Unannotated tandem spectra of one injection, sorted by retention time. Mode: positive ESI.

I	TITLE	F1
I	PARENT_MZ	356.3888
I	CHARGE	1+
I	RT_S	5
ProductMz,Relative %
56.9110,31.0
68.8930,10.6
71.0340,12.3
73.0080,62.1
73.9440,18.0
91.0581,55.9
92.1250,21.1
249.1750,29.4
253.0321,13.1
269.8871,14.3
285.0531,32.1
285.9590,100.0
303.8430,8.2
338.1181,19.3
//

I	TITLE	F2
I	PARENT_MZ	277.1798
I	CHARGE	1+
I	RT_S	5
ProductMz,Relative %
57.0680,39.0
59.9550,68.3
83.1040,19.5
95.1061,24.2
157.9410,24.1
160.1490,37.5
171.0900,20.3
172.1320,17.9
172.8080,16.7
204.0350,22.0
221.0450,18.7
222.1541,23.5
235.2500,16.9
236.2150,100.0
//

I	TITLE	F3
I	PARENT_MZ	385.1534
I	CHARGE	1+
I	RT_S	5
ProductMz,Relative %
71.0240,16.3
72.9041,8.1
91.0430,15.3
100.9930,14.4
110.8541,12.1
129.0331,50.6
147.0491,100.0
224.9310,12.3
226.8330,9.9
227.9230,10.9
241.0010,9.7
301.9861,8.4
354.9110,12.7
355.2730,10.3
//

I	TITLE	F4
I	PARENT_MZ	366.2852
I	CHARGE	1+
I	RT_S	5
ProductMz,Relative %
56.9771,100.0
58.9320,76.8
68.9960,10.2
80.9970,22.0
99.1100,24.6
101.0400,84.7
115.0351,34.0
117.0621,23.2
149.9820,9.7
157.1330,57.8
240.8900,7.7
284.2220,10.0
348.7341,16.4
366.2900,32.5
//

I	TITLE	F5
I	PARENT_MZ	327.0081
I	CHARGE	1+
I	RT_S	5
ProductMz,Relative %
72.9560,7.3
91.0340,8.0
98.9110,22.2
152.8750,8.8
153.9801,5.0
174.9850,5.1
193.1891,2.6
221.0840,72.4
223.2141,3.8
224.9820,34.6
228.9100,3.1
234.0060,9.7
239.0661,100.0
242.9391,5.4
//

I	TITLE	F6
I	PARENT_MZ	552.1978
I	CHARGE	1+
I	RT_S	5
ProductMz,Relative %
148.9320,21.2
221.0750,51.8
222.0671,28.6
223.1151,32.7
225.0280,37.2
227.0670,29.7
239.1090,100.0
240.1150,35.8
241.0511,51.3
295.1931,28.5
297.0670,34.0
298.9391,27.6
300.9531,37.5
371.1451,42.3
//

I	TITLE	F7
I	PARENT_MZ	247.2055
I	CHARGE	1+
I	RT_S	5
ProductMz,Relative %
58.9470,37.5
68.9800,50.6
73.0940,26.4
105.0160,25.2
116.1001,41.8
121.0211,29.0
135.0251,33.7
149.0681,27.0
159.1640,26.1
160.9681,28.7
177.0550,30.4
187.0691,23.6
224.0291,100.0
229.1410,44.3
//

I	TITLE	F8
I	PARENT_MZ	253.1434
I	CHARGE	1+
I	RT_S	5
ProductMz,Relative %
57.0271,73.3
58.9480,19.4
69.0400,21.4
80.9920,30.3
94.9150,43.9
98.9960,94.6
108.9930,32.9
121.0800,17.2
123.0810,32.2
137.1260,19.0
140.9891,68.6
179.0450,45.0
184.8870,17.5
197.1360,100.0
//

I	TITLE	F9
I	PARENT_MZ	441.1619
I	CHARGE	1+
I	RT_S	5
ProductMz,Relative %
58.9460,14.6
98.9301,100.0
99.9550,30.0
271.7130,3.5
285.1890,4.5
301.0201,5.9
343.6800,3.3
349.9651,5.6
352.2270,7.8
352.8530,11.4
353.2680,21.2
368.2510,3.3
369.8721,5.2
414.0900,3.6
//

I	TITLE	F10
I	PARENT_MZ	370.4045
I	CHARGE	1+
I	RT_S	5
ProductMz,Relative %
72.9871,10.9
91.0720,10.8
148.9840,85.0
149.9610,47.6
167.0031,69.8
167.9510,55.9
280.9101,8.0
281.8491,11.2
282.1950,14.3
283.9910,7.1
298.0640,8.7
299.0750,36.7
300.0351,100.0
328.1870,25.1
//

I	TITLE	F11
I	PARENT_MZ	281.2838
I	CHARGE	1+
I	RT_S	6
ProductMz,Relative %
57.0590,23.9
69.0180,9.5
73.0510,30.4
81.1030,8.9
95.0891,10.2
97.1000,15.7
109.0850,12.1
111.0950,12.5
123.0501,9.5
151.0310,18.1
193.0350,10.1
221.0990,8.9
265.0460,35.5
266.9380,100.0
//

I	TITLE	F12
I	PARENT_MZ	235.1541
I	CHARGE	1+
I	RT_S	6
ProductMz,Relative %
56.9411,100.0
95.0090,4.8
101.0570,6.3
107.0240,3.2
109.1281,3.7
121.0070,2.8
123.0820,6.4
133.0711,3.6
137.0440,3.3
160.9480,4.0
179.1221,94.6
217.2460,3.3
218.1030,4.0
219.1261,3.8
//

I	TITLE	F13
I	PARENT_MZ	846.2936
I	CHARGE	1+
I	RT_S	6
ProductMz,Relative %
148.9560,28.8
167.0210,61.3
221.1250,81.9
225.0410,72.1
239.1000,100.0
291.3451,27.8
295.1320,50.5
298.9740,72.2
377.1320,40.2
598.0220,35.1
632.8860,26.3
657.8700,33.7
683.4321,27.1
698.1390,31.5
//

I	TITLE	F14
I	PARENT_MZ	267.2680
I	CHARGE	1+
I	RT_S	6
ProductMz,Relative %
57.0551,78.9
71.0971,34.3
81.0450,37.7
83.0580,31.3
95.0540,40.7
97.0551,27.5
98.9200,100.0
107.0870,27.7
109.0530,46.0
123.1400,41.5
164.9850,29.6
211.0861,33.8
248.8360,28.7
249.2880,48.3
//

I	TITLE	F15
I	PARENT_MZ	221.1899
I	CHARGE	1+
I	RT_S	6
ProductMz,Relative %
57.0070,1.9
73.0041,96.5
74.9830,3.8
91.0731,100.0
93.0330,1.8
95.0400,7.7
105.0581,4.0
119.0950,1.7
137.0670,3.5
143.0440,2.9
161.1010,5.8
175.1390,2.1
179.0280,4.0
206.9801,4.6
//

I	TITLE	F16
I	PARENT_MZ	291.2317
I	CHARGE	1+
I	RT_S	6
ProductMz,Relative %
56.9740,100.0
58.9361,49.1
80.9930,30.6
82.9180,22.1
95.0610,25.7
105.1440,30.6
121.0390,79.1
122.9990,29.7
137.1211,27.9
178.9911,26.1
196.9790,18.9
231.2260,29.8
245.0150,24.8
272.9660,22.5
//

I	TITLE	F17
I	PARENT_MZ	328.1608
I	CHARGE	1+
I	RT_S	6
ProductMz,Relative %
98.9721,100.0
111.0330,2.5
128.9501,2.5
138.9220,2.1
174.9580,9.2
176.9080,2.9
187.0581,2.9
221.1130,4.7
222.1111,11.5
225.1650,2.3
226.1210,4.8
238.8981,5.9
239.2530,2.7
239.9980,16.3
//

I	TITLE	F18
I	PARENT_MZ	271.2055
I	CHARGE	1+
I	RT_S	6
ProductMz,Relative %
54.9330,32.6
56.8950,58.9
66.9200,27.1
68.9220,23.1
71.0060,44.5
80.9860,26.8
83.0350,40.0
88.0601,57.7
95.1021,30.0
98.9301,23.7
109.1241,23.9
130.0390,51.2
142.0870,100.0
228.9870,35.8
//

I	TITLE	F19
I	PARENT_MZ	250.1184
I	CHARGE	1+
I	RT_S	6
ProductMz,Relative %
56.9480,33.3
58.0711,28.5
78.9931,37.8
80.9960,63.6
88.0351,37.8
99.0790,55.9
100.9471,50.1
105.0880,30.0
109.0571,36.4
161.0231,35.8
162.1240,43.2
164.7991,29.8
194.1171,56.8
232.0500,100.0
//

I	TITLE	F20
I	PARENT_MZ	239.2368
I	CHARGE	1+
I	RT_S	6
ProductMz,Relative %
56.9660,20.1
58.9290,14.4
72.9941,44.0
83.0910,11.3
89.0181,21.3
90.9891,86.1
95.0630,21.0
105.0201,38.2
119.0950,10.2
123.0950,19.2
133.0400,9.9
148.9950,13.8
163.1420,14.9
221.0530,100.0
//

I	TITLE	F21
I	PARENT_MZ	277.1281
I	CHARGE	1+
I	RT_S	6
ProductMz,Relative %
56.9611,19.8
131.0551,10.2
132.9690,10.6
157.0280,30.8
158.9691,17.1
161.0420,8.1
171.0560,7.2
173.1560,7.4
179.1411,9.8
183.1260,10.2
217.2180,8.5
221.1160,27.0
235.1210,100.0
259.2070,7.4
//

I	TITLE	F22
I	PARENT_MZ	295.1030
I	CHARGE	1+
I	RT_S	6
ProductMz,Relative %
56.9820,25.1
69.0590,10.3
73.0100,26.1
87.9660,11.6
91.0830,29.9
92.9940,13.6
99.0830,31.0
182.1820,12.2
225.8730,15.9
226.1910,20.6
226.9650,44.2
228.0531,100.0
269.9371,10.7
284.0201,23.6
//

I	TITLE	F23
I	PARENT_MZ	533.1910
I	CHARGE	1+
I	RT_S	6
ProductMz,Relative %
73.0101,32.8
91.0150,27.3
148.9310,31.4
221.0621,59.7
221.9880,45.2
224.8050,19.3
225.1261,44.7
226.0341,36.0
239.0450,100.0
240.1071,94.0
295.3170,23.9
299.0351,34.8
300.0590,46.0
355.1151,26.5
//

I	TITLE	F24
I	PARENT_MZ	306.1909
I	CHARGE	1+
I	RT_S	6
ProductMz,Relative %
54.9000,6.4
56.9470,7.4
69.0720,5.6
72.9240,14.6
86.0680,6.0
99.0160,100.0
113.0370,9.8
165.1171,7.5
168.9300,6.8
189.1080,6.0
200.0400,5.2
263.9070,8.3
288.0850,5.4
306.1950,15.2
//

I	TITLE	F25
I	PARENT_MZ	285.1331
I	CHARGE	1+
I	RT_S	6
ProductMz,Relative %
54.9240,43.7
57.0120,96.6
71.0420,43.9
81.0090,29.2
88.0050,43.7
95.0310,28.6
99.0691,87.7
109.0560,33.3
142.0100,84.2
142.9900,51.1
144.0280,51.5
159.8830,42.5
268.9940,100.0
271.0360,35.4
//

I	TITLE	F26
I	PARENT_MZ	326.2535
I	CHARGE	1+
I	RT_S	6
ProductMz,Relative %
57.0300,38.1
58.9540,100.0
71.0290,27.1
84.9720,23.2
86.0330,7.7
89.0451,15.0
95.0740,9.1
97.0680,6.4
117.0990,13.6
120.9841,25.6
151.1860,5.0
165.0380,10.8
183.0631,23.4
209.0420,5.0
//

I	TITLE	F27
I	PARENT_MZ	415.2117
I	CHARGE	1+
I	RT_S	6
ProductMz,Relative %
57.0691,3.7
72.9581,44.9
89.0910,4.4
91.0690,48.5
106.9350,3.7
119.0700,80.5
132.9470,5.1
157.1660,3.5
164.8420,11.3
182.9840,3.1
228.2730,3.2
242.8651,3.8
326.2640,5.1
344.9220,100.0
//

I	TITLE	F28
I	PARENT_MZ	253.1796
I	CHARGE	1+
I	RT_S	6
ProductMz,Relative %
56.9810,89.8
84.9370,56.1
86.9300,91.1
95.1011,100.0
97.0051,44.3
98.9821,39.4
142.0830,73.1
145.0230,45.0
154.0290,35.4
158.8800,42.5
161.0920,74.3
180.1281,37.6
198.1380,59.2
236.0980,54.9
//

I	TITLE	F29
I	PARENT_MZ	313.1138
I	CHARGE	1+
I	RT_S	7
ProductMz,Relative %
54.9911,26.3
57.0811,3.0
70.9641,1.7
81.0321,21.4
91.0390,100.0
92.0620,54.2
99.0740,4.9
111.0940,1.4
148.9641,41.4
149.9790,30.5
153.0780,2.6
225.0721,46.0
226.0260,4.9
242.0181,2.5
//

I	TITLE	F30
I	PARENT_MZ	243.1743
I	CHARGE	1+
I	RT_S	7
ProductMz,Relative %
54.9841,100.0
56.9481,72.2
81.1120,40.3
95.0231,32.5
105.1360,39.7
109.0971,32.6
110.9940,31.2
113.0920,59.9
121.0100,31.4
171.0280,34.2
185.1620,32.1
187.1080,52.7
201.0610,48.7
215.1380,36.6
//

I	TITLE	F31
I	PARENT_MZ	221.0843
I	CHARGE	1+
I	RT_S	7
ProductMz,Relative %
56.9570,3.2
73.0150,20.5
73.9871,3.6
74.9711,7.4
90.9880,19.8
93.0590,7.4
95.0610,3.6
106.9520,3.6
121.0930,4.9
139.0071,3.2
145.0111,3.3
149.0491,100.0
176.9030,3.9
209.1160,6.1
//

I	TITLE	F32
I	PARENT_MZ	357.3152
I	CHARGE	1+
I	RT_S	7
ProductMz,Relative %
57.0300,13.1
72.9980,88.0
74.0290,12.8
75.0700,20.4
90.9960,72.4
92.9861,14.2
96.9630,13.4
109.1300,12.3
250.2241,17.6
257.1170,12.2
285.9910,14.9
286.9080,100.0
322.0660,13.4
339.2050,34.3
//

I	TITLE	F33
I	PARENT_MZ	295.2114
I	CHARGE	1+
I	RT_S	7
ProductMz,Relative %
57.0821,2.0
73.0220,20.9
91.0591,21.7
208.9390,1.1
225.0750,100.0
226.9960,15.9
229.0090,2.0
//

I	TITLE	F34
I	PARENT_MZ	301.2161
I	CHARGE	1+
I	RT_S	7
ProductMz,Relative %
55.0010,45.4
56.9040,61.1
68.9310,44.3
71.0450,33.4
94.9480,48.4
99.1001,62.0
113.0000,57.0
123.1641,45.0
133.0350,53.4
146.9551,38.3
241.8900,50.2
242.1960,67.5
255.1930,32.9
283.0171,100.0
//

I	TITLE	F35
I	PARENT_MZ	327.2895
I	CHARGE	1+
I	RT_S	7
ProductMz,Relative %
56.9210,5.5
58.9070,6.0
95.0321,7.6
98.9570,100.0
133.0740,5.7
137.0650,5.5
151.9331,8.0
152.9621,21.3
171.0491,5.9
174.9621,18.7
214.9860,7.0
229.1441,18.1
232.9530,42.6
251.0300,21.5
//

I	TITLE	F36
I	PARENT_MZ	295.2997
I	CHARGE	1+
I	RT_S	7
ProductMz,Relative %
56.9611,2.3
58.9740,1.2
73.0310,21.9
91.0400,21.4
225.0670,100.0
226.9510,15.1
228.9530,1.9
//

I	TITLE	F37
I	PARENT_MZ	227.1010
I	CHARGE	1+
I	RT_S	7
ProductMz,Relative %
54.9011,100.0
57.0040,1.9
69.0270,2.7
72.9510,18.9
80.9500,1.6
85.0540,2.0
90.9670,1.6
97.1291,1.8
107.0120,1.7
109.1380,2.3
121.0780,3.4
123.1670,2.2
135.1510,1.5
209.1291,3.9
//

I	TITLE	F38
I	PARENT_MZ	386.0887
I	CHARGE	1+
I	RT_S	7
ProductMz,Relative %
73.0260,22.6
90.9351,20.0
148.9991,19.7
167.0030,19.2
168.0560,17.1
221.1181,24.2
221.9890,40.2
225.0401,100.0
226.0170,98.0
239.0480,44.7
240.0710,51.4
244.9580,16.8
296.1220,22.3
299.9261,37.4
//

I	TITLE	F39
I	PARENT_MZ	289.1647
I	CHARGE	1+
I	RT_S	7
ProductMz,Relative %
56.9260,18.4
68.9540,17.6
80.9950,9.7
90.8931,16.6
95.0430,35.3
98.9880,100.0
133.1510,10.4
148.9850,10.9
160.8391,11.6
163.1361,11.3
228.9900,17.5
243.0660,10.9
261.0890,9.7
271.0500,31.4
//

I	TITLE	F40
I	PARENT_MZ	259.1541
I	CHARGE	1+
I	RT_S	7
ProductMz,Relative %
57.0070,86.0
81.0421,56.2
98.9900,70.1
100.9830,84.7
109.1411,69.6
111.0351,97.9
129.1150,96.5
133.1670,69.4
156.8580,50.3
158.9781,85.0
175.1480,100.0
212.9670,56.4
214.8871,90.5
230.9991,50.5
//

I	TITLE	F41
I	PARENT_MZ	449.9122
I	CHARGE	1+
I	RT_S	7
ProductMz,Relative %
73.0130,16.7
90.9581,19.8
99.0470,100.0
208.9851,27.5
210.7600,24.0
211.1430,29.9
285.3361,18.2
320.9391,59.3
322.8520,20.6
323.2120,22.8
355.0580,66.2
363.0630,17.7
381.9430,18.3
432.9160,18.7
//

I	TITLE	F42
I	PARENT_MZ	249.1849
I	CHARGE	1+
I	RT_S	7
ProductMz,Relative %
56.9810,34.6
58.9831,27.0
79.0360,27.3
90.9521,32.8
94.9390,18.6
99.0260,29.2
101.0080,31.0
104.9740,21.8
119.1190,31.4
160.9461,27.1
194.1560,73.2
204.0390,27.9
221.7721,21.9
232.0760,100.0
//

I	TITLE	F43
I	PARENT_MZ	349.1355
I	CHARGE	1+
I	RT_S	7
ProductMz,Relative %
57.0290,12.7
64.9020,3.7
70.9580,4.6
97.1011,3.9
99.0770,4.5
99.9990,4.3
108.9920,3.4
119.0501,6.8
121.1361,3.2
147.1050,100.0
148.9780,21.7
151.0541,4.2
228.9311,24.4
331.3141,6.8
//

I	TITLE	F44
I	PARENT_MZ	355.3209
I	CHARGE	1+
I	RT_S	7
ProductMz,Relative %
56.9590,5.6
66.9850,2.9
73.0390,61.6
74.9900,2.6
85.0501,2.5
87.0260,2.1
90.9810,59.1
109.0210,3.5
155.1450,2.1
175.0320,2.6
268.9320,15.1
285.0481,100.0
285.8201,2.3
338.9970,3.4
//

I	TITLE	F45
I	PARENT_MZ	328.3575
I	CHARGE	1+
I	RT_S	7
ProductMz,Relative %
56.9800,13.4
71.0700,5.6
73.0040,9.2
90.0161,4.0
91.0271,5.7
98.9430,5.3
111.0900,3.8
123.1470,3.1
221.0280,72.6
225.0700,37.2
227.0770,4.4
234.1270,3.2
237.9201,3.3
239.0811,100.0
//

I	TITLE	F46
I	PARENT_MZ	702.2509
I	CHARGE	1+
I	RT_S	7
ProductMz,Relative %
167.0050,64.2
221.0630,40.2
222.9080,37.9
225.0360,85.6
226.0790,42.4
239.0381,59.5
239.8990,100.0
241.0220,71.8
295.9211,34.6
297.0260,49.5
300.2631,40.3
300.9340,89.6
301.2660,42.7
371.0500,36.4
//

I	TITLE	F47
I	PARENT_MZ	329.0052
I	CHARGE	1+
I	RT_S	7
ProductMz,Relative %
57.0180,10.5
71.0480,7.5
91.0210,100.0
95.1041,7.4
98.9661,35.7
148.9600,42.9
164.9631,6.6
223.0130,25.1
224.9241,10.3
239.0550,14.3
240.9900,28.2
249.1510,6.9
257.9260,5.6
277.0451,5.5
//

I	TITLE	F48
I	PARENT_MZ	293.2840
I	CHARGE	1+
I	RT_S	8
ProductMz,Relative %
56.8940,16.2
59.0401,17.9
71.0510,5.3
81.1011,6.6
95.1150,5.0
101.0360,100.0
122.9931,8.3
148.9680,25.9
158.9450,4.4
180.8180,5.5
181.1260,6.1
219.0020,4.5
237.2040,8.8
275.2050,7.2
//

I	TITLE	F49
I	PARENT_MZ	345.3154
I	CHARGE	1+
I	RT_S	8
ProductMz,Relative %
71.0541,17.0
109.0550,10.0
123.0491,24.9
147.1690,15.3
149.1751,8.7
163.0730,15.8
177.1810,8.3
180.9980,8.6
204.0631,27.9
221.9550,100.0
256.7690,8.2
273.0871,14.4
285.0120,24.2
327.1340,19.4
//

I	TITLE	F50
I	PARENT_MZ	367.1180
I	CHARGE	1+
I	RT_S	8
ProductMz,Relative %
58.9300,93.0
64.9040,36.4
85.0610,32.3
90.9841,15.5
110.9960,19.3
115.1050,23.8
121.1090,17.8
133.0951,24.3
164.9740,26.0
225.9980,50.1
228.9691,15.3
244.0281,100.0
251.1471,20.3
281.1060,18.8
//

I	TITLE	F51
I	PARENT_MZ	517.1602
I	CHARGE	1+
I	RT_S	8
ProductMz,Relative %
73.0360,25.1
91.0410,21.9
166.9911,13.2
221.1290,63.3
225.0390,78.4
226.8240,15.8
239.0540,100.0
284.8970,11.7
294.9601,25.4
312.9901,13.1
343.0050,8.4
359.0240,18.4
463.3110,7.5
481.4950,9.6
//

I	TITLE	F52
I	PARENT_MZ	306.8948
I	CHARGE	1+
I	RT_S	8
ProductMz,Relative %
58.9750,10.9
90.8680,30.4
92.9920,6.6
108.9690,6.5
121.0190,100.0
133.0520,8.2
148.9610,18.2
162.9170,9.2
209.0680,5.9
213.1730,47.4
218.8760,5.6
232.9631,6.2
261.1010,6.6
289.2700,5.9
//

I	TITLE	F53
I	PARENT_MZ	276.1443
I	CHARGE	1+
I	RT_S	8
ProductMz,Relative %
57.0400,19.9
99.0261,100.0
105.0381,18.7
111.0920,12.9
123.0121,12.5
137.9420,9.3
159.9360,9.3
162.9771,7.9
178.0180,7.8
179.1400,7.6
204.0980,12.3
215.9241,10.8
257.7590,14.4
258.0690,19.4
//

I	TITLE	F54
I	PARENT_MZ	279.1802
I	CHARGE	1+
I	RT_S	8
ProductMz,Relative %
56.9340,32.4
68.9460,8.8
72.9351,31.8
83.0750,9.9
91.0110,18.6
95.0611,14.9
97.0061,11.4
108.9810,8.4
149.1010,8.7
149.9700,16.5
150.9541,21.0
225.0450,13.2
264.9861,29.2
266.9620,100.0
//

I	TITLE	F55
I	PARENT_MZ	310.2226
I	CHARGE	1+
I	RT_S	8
ProductMz,Relative %
58.9570,43.6
59.9800,6.2
69.0011,5.4
101.0330,100.0
107.1181,6.2
118.0870,6.8
120.9470,5.6
143.0591,4.2
149.0131,6.1
175.1080,3.6
180.0831,5.0
180.9871,5.3
257.2110,5.1
265.1680,12.4
//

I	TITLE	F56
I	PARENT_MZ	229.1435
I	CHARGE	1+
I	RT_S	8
ProductMz,Relative %
56.9860,34.1
68.9251,41.1
69.8971,45.4
90.9650,21.0
100.0670,62.9
101.0580,63.9
104.9720,27.2
108.0970,29.4
109.0471,100.0
115.0210,36.5
148.1540,46.5
155.9731,20.4
184.0731,35.9
201.9090,32.1
//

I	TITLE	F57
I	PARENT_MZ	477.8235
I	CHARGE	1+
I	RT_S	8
ProductMz,Relative %
64.9320,59.0
149.0440,61.6
222.9260,56.8
227.0710,67.4
239.0390,69.8
240.1710,63.2
296.8881,51.3
298.0781,100.0
300.3250,52.1
301.8120,44.0
371.1100,61.5
371.9940,68.1
376.9501,43.7
429.1360,46.2
//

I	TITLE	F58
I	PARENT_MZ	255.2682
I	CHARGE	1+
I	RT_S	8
ProductMz,Relative %
54.9640,27.7
57.0121,100.0
69.0490,71.3
70.9731,37.3
83.0440,48.3
85.1090,39.8
94.9520,34.1
98.9720,34.4
109.0681,19.9
125.1320,19.9
142.0710,26.5
149.1570,22.1
173.1330,22.0
237.0130,20.8
//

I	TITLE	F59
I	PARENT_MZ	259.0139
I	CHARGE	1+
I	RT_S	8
ProductMz,Relative %
71.0040,28.0
95.0110,36.2
100.9530,100.0
111.0401,67.9
129.0681,98.7
135.0221,22.5
147.0540,43.3
157.0271,31.1
158.9771,29.9
161.0481,24.6
166.9511,25.5
174.9881,68.5
214.9380,52.2
241.1331,32.3
//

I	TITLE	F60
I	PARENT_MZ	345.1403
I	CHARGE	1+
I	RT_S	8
ProductMz,Relative %
82.9650,23.9
90.9340,29.0
124.9110,22.9
135.0691,24.7
180.9131,22.4
221.9980,100.0
247.0201,35.0
273.1760,20.8
283.0090,23.2
284.9821,34.7
289.3160,29.4
298.9771,36.5
327.1051,23.3
328.0650,78.3
//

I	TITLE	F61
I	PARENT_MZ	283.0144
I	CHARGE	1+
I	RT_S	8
ProductMz,Relative %
54.9361,11.4
57.0331,2.7
69.0670,1.2
88.0311,34.1
97.1010,1.1
142.0741,100.0
268.8700,1.2
//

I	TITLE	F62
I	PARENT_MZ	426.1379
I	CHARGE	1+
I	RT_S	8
ProductMz,Relative %
57.0220,9.2
69.0120,1.4
70.9970,12.5
81.0760,2.9
97.0890,2.5
139.1591,26.1
148.9920,2.7
157.0751,2.3
167.1200,2.3
185.0921,25.2
203.0771,100.0
203.7660,1.9
//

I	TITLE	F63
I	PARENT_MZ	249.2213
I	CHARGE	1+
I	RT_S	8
ProductMz,Relative %
56.9580,37.8
58.9380,25.6
81.0500,14.9
95.1250,24.6
109.0720,14.5
118.0331,51.3
121.1530,14.7
133.0331,30.9
137.0361,18.6
160.1320,21.9
161.0750,100.0
193.1500,95.1
203.1121,15.8
231.0660,19.0
//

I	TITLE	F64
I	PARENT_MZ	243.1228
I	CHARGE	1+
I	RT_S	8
ProductMz,Relative %
54.9650,100.0
57.0410,48.2
69.0231,33.1
71.0271,38.7
81.0391,50.8
94.9851,39.2
97.0200,29.8
105.0460,37.9
108.9960,35.3
113.0001,78.5
123.0050,52.8
137.0420,33.5
165.0181,32.8
224.8580,35.9
//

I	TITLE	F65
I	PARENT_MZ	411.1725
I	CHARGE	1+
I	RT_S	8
ProductMz,Relative %
64.9400,8.7
70.9451,12.6
106.8910,7.4
132.9240,7.2
230.0170,9.9
273.0790,16.6
274.8820,9.0
287.1511,8.7
327.2440,100.0
366.4020,7.9
368.9870,19.3
369.3291,20.9
389.6500,9.2
393.1790,15.2
//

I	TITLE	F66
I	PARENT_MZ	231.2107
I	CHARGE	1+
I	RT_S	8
ProductMz,Relative %
57.0150,52.0
81.0041,48.6
95.0991,42.8
109.0420,47.0
119.0311,100.0
121.0901,88.6
133.0471,56.9
147.1530,72.8
171.0230,53.1
175.0050,50.7
185.0281,75.0
189.0420,73.0
203.0011,44.8
213.0630,92.9
//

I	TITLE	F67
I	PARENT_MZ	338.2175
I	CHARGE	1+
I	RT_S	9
ProductMz,Relative %
59.0070,37.6
68.9320,13.5
84.0790,12.5
84.9680,29.5
100.9720,100.0
115.0880,11.3
135.0350,21.4
171.1240,18.1
188.8670,15.3
200.9710,13.6
227.0440,14.0
250.1440,10.6
254.0910,11.9
285.2751,15.6
//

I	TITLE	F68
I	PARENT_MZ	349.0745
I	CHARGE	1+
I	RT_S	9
ProductMz,Relative %
57.0740,20.4
71.0170,7.2
83.0840,9.5
85.0541,13.0
99.0470,16.5
119.0971,11.7
147.0480,100.0
148.9050,20.2
165.0691,15.3
228.9790,85.2
230.8291,7.5
246.8811,8.1
271.0860,10.8
332.0771,7.5
//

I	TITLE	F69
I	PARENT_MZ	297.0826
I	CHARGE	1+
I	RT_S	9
ProductMz,Relative %
56.9430,12.0
73.0850,24.3
73.9770,14.9
88.0500,12.2
91.0600,14.8
91.8651,13.3
96.9710,13.3
225.0391,14.2
225.9371,36.8
227.0570,87.5
227.9541,100.0
229.9100,19.4
282.2990,10.8
284.0240,13.0
//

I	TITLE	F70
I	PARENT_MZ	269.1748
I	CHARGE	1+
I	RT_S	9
ProductMz,Relative %
54.9610,34.9
56.9801,22.4
67.0540,2.5
69.0101,11.2
70.9800,4.9
81.0090,4.7
83.0760,6.0
85.0210,4.6
94.9711,4.9
99.0141,100.0
111.0990,4.5
125.0551,4.1
135.0251,3.4
227.1781,2.4
//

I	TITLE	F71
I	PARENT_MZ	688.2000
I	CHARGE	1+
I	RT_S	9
ProductMz,Relative %
73.0000,38.6
222.9591,39.9
301.1620,40.1
343.0480,32.3
357.0250,70.0
359.4390,27.0
360.8760,75.6
363.0760,38.4
431.1241,100.0
432.0380,44.8
432.9960,61.2
491.9170,28.8
525.8210,25.9
642.0231,41.3
//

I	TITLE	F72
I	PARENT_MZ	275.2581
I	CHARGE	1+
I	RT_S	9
ProductMz,Relative %
44.9030,42.8
56.9820,67.6
95.0711,55.0
105.0260,82.6
106.9950,80.4
109.0291,43.7
123.0870,55.4
141.1321,38.0
149.0210,57.2
177.0371,42.2
191.0671,50.7
216.9800,41.3
229.0381,48.4
257.0201,100.0
//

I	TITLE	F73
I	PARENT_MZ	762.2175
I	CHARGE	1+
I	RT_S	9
ProductMz,Relative %
72.9711,27.8
239.0511,26.1
275.1580,43.3
299.1700,78.3
299.9960,43.3
300.3651,30.8
301.0610,100.0
302.0291,30.3
360.8070,78.0
363.0360,51.6
431.1470,27.6
432.1070,28.3
558.5440,23.9
603.1770,22.5
//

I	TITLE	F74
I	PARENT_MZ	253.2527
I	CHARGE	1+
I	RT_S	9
ProductMz,Relative %
57.0360,50.0
69.0080,21.2
81.0360,21.5
83.0810,18.1
95.0510,31.9
96.9870,19.3
98.9660,91.1
107.0941,15.6
109.1231,16.7
123.0820,24.4
140.9610,65.5
179.1230,35.2
197.0350,100.0
228.9880,56.2
//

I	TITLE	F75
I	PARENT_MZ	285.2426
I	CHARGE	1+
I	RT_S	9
ProductMz,Relative %
54.9300,26.1
56.9940,100.0
83.0621,18.5
85.0720,26.1
88.0741,42.4
99.0940,98.0
125.0100,20.9
142.0561,23.6
143.0311,44.3
159.8940,65.5
161.0160,34.3
215.9981,24.9
243.8911,19.0
268.8391,94.5
//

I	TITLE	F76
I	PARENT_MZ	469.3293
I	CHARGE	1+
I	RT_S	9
ProductMz,Relative %
89.0891,22.8
164.7980,27.8
188.9300,83.1
210.2421,51.7
253.1370,43.5
315.2681,23.4
319.2150,21.8
329.1391,100.0
355.3070,21.2
371.1710,22.5
391.2381,19.9
401.1690,22.4
409.9130,20.4
451.2410,21.9
//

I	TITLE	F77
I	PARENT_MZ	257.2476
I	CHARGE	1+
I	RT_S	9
ProductMz,Relative %
54.9730,59.1
56.9770,74.8
57.9840,48.8
68.9950,44.3
85.0421,36.8
95.1060,73.0
97.0800,100.0
135.0510,45.5
173.8510,34.0
180.9831,36.8
223.1431,44.3
229.8710,56.6
230.2550,88.7
239.7701,33.8
//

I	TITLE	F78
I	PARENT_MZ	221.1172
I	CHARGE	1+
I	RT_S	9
ProductMz,Relative %
56.9500,3.1
73.9970,47.4
75.0930,4.5
87.0321,7.5
91.0880,100.0
92.0051,46.9
93.0740,3.4
94.9350,3.0
140.0020,3.2
144.1071,3.6
150.1560,2.7
176.0721,4.0
204.0420,36.1
207.8250,3.7
//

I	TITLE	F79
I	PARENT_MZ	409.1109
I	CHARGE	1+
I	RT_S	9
ProductMz,Relative %
64.8881,11.4
69.0440,16.8
228.9251,100.0
229.7800,12.3
230.1130,43.8
231.0990,15.0
232.2420,15.2
253.1481,13.1
269.0450,14.6
270.8950,24.1
271.9940,75.2
301.9100,11.0
315.3000,11.9
339.2240,10.9
//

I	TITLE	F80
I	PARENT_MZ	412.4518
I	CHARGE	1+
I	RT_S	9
ProductMz,Relative %
57.0121,100.0
69.0091,22.1
86.9731,55.1
97.0760,25.4
100.0840,47.9
101.8720,21.0
123.1140,23.9
210.1380,39.6
214.2120,22.9
231.0670,29.6
249.3161,24.3
325.0441,26.2
328.0910,43.8
370.0750,24.4
//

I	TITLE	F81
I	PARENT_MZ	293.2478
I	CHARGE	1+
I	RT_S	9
ProductMz,Relative %
56.9230,5.0
58.9401,15.9
81.0061,4.3
101.0721,100.0
111.0860,3.8
123.0430,7.2
148.9750,19.1
153.0540,3.6
177.1230,7.0
191.0030,3.5
202.0281,6.6
237.0900,5.2
247.1761,6.0
275.2140,8.1
//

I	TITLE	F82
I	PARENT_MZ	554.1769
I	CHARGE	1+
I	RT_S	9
ProductMz,Relative %
148.9561,30.8
221.1341,28.3
223.1470,100.0
225.0011,43.6
238.9220,31.0
239.2320,31.6
241.0790,70.2
297.2660,46.9
298.9931,57.8
300.8360,36.1
316.0570,27.9
355.1890,28.3
373.2010,73.2
536.0150,28.0
//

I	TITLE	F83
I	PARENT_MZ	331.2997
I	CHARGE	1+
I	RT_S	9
ProductMz,Relative %
56.9450,10.5
81.0510,8.6
91.0431,11.4
92.0220,10.0
99.0001,100.0
108.0110,33.1
117.1080,9.3
135.1390,6.9
148.9980,8.2
176.7810,7.8
229.0541,18.3
238.0460,6.2
270.9400,20.1
313.2241,13.2
//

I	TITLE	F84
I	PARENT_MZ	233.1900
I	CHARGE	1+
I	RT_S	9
ProductMz,Relative %
54.9230,36.9
56.9241,100.0
58.9500,58.5
69.0051,46.6
105.0771,45.7
119.0150,53.2
144.9690,55.9
147.0151,47.0
148.9761,41.2
158.9230,55.6
177.0471,33.7
187.2021,55.4
205.1280,34.1
215.1710,55.7
//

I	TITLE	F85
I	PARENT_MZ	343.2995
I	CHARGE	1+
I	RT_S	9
ProductMz,Relative %
54.9630,10.3
56.9661,18.1
73.0560,54.8
75.0060,17.5
91.0611,61.5
95.0340,23.7
97.1141,9.8
105.0340,78.4
135.1200,9.7
163.0650,100.0
202.0390,14.0
220.1090,34.4
284.9881,9.7
327.0471,11.9
//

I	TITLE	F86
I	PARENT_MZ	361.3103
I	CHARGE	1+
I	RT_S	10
ProductMz,Relative %
56.9620,81.9
71.0250,36.0
83.0810,30.2
99.0060,54.0
119.0510,35.4
129.0511,100.0
137.1280,24.2
163.0060,68.4
164.1500,27.9
177.2121,33.0
185.1020,67.1
237.2700,26.7
307.1930,25.0
343.1920,42.5
//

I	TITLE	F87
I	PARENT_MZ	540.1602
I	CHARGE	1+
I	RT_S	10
ProductMz,Relative %
222.8030,28.9
223.1140,29.1
282.9010,24.5
299.2160,43.7
301.0190,100.0
302.1151,53.0
303.0330,35.3
361.7331,28.7
416.0190,26.0
418.9440,39.7
422.2151,24.6
507.1220,37.4
523.1570,28.6
540.1611,95.7
//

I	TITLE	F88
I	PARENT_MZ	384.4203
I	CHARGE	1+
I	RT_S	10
ProductMz,Relative %
57.0271,69.2
58.9700,100.0
68.9790,27.3
85.0360,56.9
102.1140,24.3
117.1320,43.5
175.0590,22.6
202.0831,13.2
215.0351,19.7
233.9150,20.1
239.1771,15.5
254.0801,18.4
288.1260,17.1
316.8320,14.4
//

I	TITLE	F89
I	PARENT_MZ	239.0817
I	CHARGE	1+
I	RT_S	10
ProductMz,Relative %
56.9950,31.7
58.9770,15.6
72.9550,61.6
81.0320,12.8
89.0560,35.2
91.0790,95.4
95.0500,20.4
105.0100,45.3
109.1300,29.7
122.9970,14.3
133.0110,23.3
149.0161,14.1
162.9560,18.6
221.1171,100.0
//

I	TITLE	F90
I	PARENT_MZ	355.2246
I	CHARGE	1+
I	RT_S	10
ProductMz,Relative %
72.9771,75.8
74.9791,2.0
87.0720,2.0
90.9731,60.7
93.0671,2.0
99.1051,2.0
123.1090,1.9
225.2580,1.7
267.0000,1.7
268.7590,7.1
269.1360,5.5
285.0171,100.0
303.0430,3.1
337.2190,1.5
//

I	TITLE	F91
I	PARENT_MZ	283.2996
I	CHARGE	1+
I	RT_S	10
ProductMz,Relative %
57.0681,3.8
85.0260,1.7
86.0841,1.6
88.0891,48.3
89.0181,16.8
95.0830,2.0
97.0250,1.5
141.9760,100.0
143.0390,82.0
239.0571,1.4
249.1701,1.1
252.2151,1.3
267.1391,1.4
270.0361,3.2
//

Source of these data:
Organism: Homo sapiens
Mass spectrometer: Orbitrap Eclipse
Run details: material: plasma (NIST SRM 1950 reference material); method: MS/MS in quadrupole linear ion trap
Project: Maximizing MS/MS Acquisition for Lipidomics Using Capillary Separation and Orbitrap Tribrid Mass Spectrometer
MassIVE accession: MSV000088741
